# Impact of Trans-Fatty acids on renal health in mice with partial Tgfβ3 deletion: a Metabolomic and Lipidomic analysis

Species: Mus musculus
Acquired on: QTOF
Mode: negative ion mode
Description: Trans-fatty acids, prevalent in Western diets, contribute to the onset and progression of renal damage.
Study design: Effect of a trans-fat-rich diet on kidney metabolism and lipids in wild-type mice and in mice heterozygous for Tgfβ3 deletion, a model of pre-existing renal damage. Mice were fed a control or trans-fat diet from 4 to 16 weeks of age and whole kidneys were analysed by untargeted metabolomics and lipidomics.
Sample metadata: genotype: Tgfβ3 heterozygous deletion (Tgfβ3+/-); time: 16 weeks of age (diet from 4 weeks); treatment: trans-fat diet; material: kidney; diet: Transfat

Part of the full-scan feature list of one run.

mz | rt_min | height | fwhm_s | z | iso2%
682.058 | 5.09 | 1.4e3 | 372 | - | -
656.393 | 5.10 | 1.0e3 | 16 | - | -
441.204 | 5.10 | 1.0e3 | 8 | - | -
149.908 | 5.14 | 1.8e3 | 289 | - | -
182.955 | 5.15 | 9.7e2 | 77 | - | -
255.943 | 5.15 | 9.2e2 | 29 | - | -
152.899 | 5.17 | 1.3e3 | 114 | - | -
68.996 | 5.19 | 8.9e2 | 44 | - | -
331.265 | 5.20 | 1.2e3 | 10 | - | -
363.929 | 5.24 | 8.9e2 | 15 | - | -
119.010 | 5.34 | 1.0e3 | 5 | - | -
225.004 | 5.37 | 1.2e3 | 279 | - | -
151.893 | 5.37 | 9.8e2 | 11 | - | -
236.953 | 5.42 | 1.4e3 | 68 | - | -
150.981 | 5.42 | 9.6e2 | 55 | - | -
262.857 | 5.42 | 9.1e2 | 7 | - | -
651.104 | 5.44 | 1.6e3 | 369 | - | -
195.913 | 5.44 | 9.4e2 | 238 | - | -
151.895 | 5.44 | 8.8e2 | 21 | - | -
225.917 | 5.45 | 1.2e3 | 90 | - | -
533.292 | 5.55 | 2.9e3 | 12 | 1 | -
550.282 | 5.55 | 9.6e2 | 10 | - | -
184.878 | 5.59 | 1.1e3 | 144 | - | -
230.956 | 5.65 | 8.9e2 | 178 | - | -
281.968 | 5.67 | 1.0e3 | 61 | - | -
283.008 | 5.75 | 1.0e3 | 65 | - | -
221.975 | 5.77 | 1.2e3 | 13 | - | -
292.981 | 5.77 | 8.8e2 | 23 | - | -
352.858 | 5.80 | 1.8e3 | 42 | - | -
170.871 | 5.82 | 1.1e3 | 31 | - | -
255.942 | 5.82 | 1.0e3 | 39 | - | -
235.926 | 5.84 | 2.1e3 | 97 | - | -
262.859 | 5.85 | 1.1e3 | 84 | - | -
172.867 | 5.85 | 9.7e2 | 156 | - | -
363.928 | 5.85 | 9.5e2 | 43 | - | -
830.517 | 5.90 | 8.9e2 | 69 | - | -
142.897 | 5.94 | 9.8e2 | 626 | - | -
129.867 | 5.95 | 9.7e2 | 32 | - | -
311.039 | 5.97 | 9.1e2 | 47 | - | -
429.048 | 5.99 | 2.7e3 | 109 | - | -
339.988 | 5.99 | 2.1e3 | 298 | - | -
282.011 | 6.00 | 1.6e3 | 71 | - | -
239.906 | 6.02 | 1.3e3 | 9 | - | -
118.940 | 6.12 | 9.0e2 | 121 | - | -
256.954 | 6.15 | 1.9e3 | 324 | - | -
652.102 | 6.17 | 1.1e3 | 349 | - | -
144.943 | 6.19 | 1.0e3 | 42 | - | -
262.913 | 6.19 | 1.0e3 | 81 | - | -
145.897 | 6.20 | 8.9e2 | 53 | - | -
241.059 | 6.24 | 1.0e3 | 19 | - | -
385.200 | 6.24 | 9.5e2 | 6 | - | -
393.241 | 6.25 | 1.1e3 | 11 | - | -
412.191 | 6.25 | 9.9e2 | 12 | - | -
671.030 | 6.25 | 9.2e2 | 356 | - | -
417.243 | 6.27 | 2.6e3 | 12 | 1 | -
413.222 | 6.27 | 1.8e3 | 12 | - | -
509.237 | 6.27 | 1.7e3 | 9 | - | -
622.248 | 6.27 | 1.5e3 | 13 | 1 | -
419.166 | 6.27 | 1.3e3 | 13 | - | -
464.164 | 6.27 | 1.2e3 | 11 | - | -
538.192 | 6.27 | 9.4e2 | 12 | - | -
242.978 | 6.27 | 9.1e2 | 26 | - | -
351.252 | 6.29 | 1.9e3 | 13 | - | -
431.260 | 6.29 | 1.8e3 | 11 | - | -
450.184 | 6.29 | 1.1e3 | 12 | - | -
470.198 | 6.29 | 1.0e3 | 11 | - | -
431.196 | 6.30 | 1.3e3 | 8 | - | -
488.244 | 6.32 | 1.3e3 | 11 | - | -
900.950 | 6.35 | 9.4e2 | 234 | - | -
397.233 | 6.35 | 8.9e2 | 17 | - | -
810.494 | 6.40 | 1.3e3 | 46 | 1 | -
283.008 | 6.40 | 1.1e3 | 83 | - | -
173.871 | 6.42 | 1.4e3 | 63 | - | -
420.844 | 6.44 | 1.1e3 | 208 | - | -
898.545 | 6.44 | 9.7e2 | 63 | - | -
129.880 | 6.47 | 1.1e3 | 86 | - | -
225.919 | 6.52 | 1.1e3 | 7 | - | -
255.943 | 6.55 | 9.6e2 | 30 | - | -
307.856 | 6.57 | 2.1e3 | 772 | - | -
256.012 | 6.59 | 9.4e2 | 158 | - | -
237.020 | 6.60 | 1.1e3 | 31 | - | -
900.558 | 6.62 | 9.4e2 | 141 | - | -
363.928 | 6.64 | 1.0e3 | 29 | - | -
151.895 | 6.64 | 1.0e3 | 86 | - | -
256.934 | 6.65 | 1.3e3 | 139 | - | -
281.966 | 6.67 | 1.0e3 | 24 | - | -
138.907 | 6.67 | 9.8e2 | 165 | - | -
296.992 | 6.69 | 9.4e2 | 130 | - | -
152.898 | 6.77 | 1.2e3 | 42 | - | -
150.963 | 6.77 | 8.9e2 | 166 | - | -
210.950 | 6.79 | 3.1e3 | 420 | - | -
185.884 | 6.79 | 1.2e3 | 76 | - | -
201.896 | 6.79 | 9.0e2 | 68 | - | -
244.972 | 6.80 | 1.7e3 | 345 | - | -
150.915 | 6.80 | 1.0e3 | 163 | - | -
118.940 | 6.82 | 9.3e2 | 118 | - | -
241.059 | 6.84 | 1.1e3 | 43 | - | -
161.894 | 6.84 | 9.6e2 | 452 | - | -
225.004 | 6.85 | 1.4e3 | 61 | - | -
182.955 | 6.85 | 8.9e2 | 50 | - | -
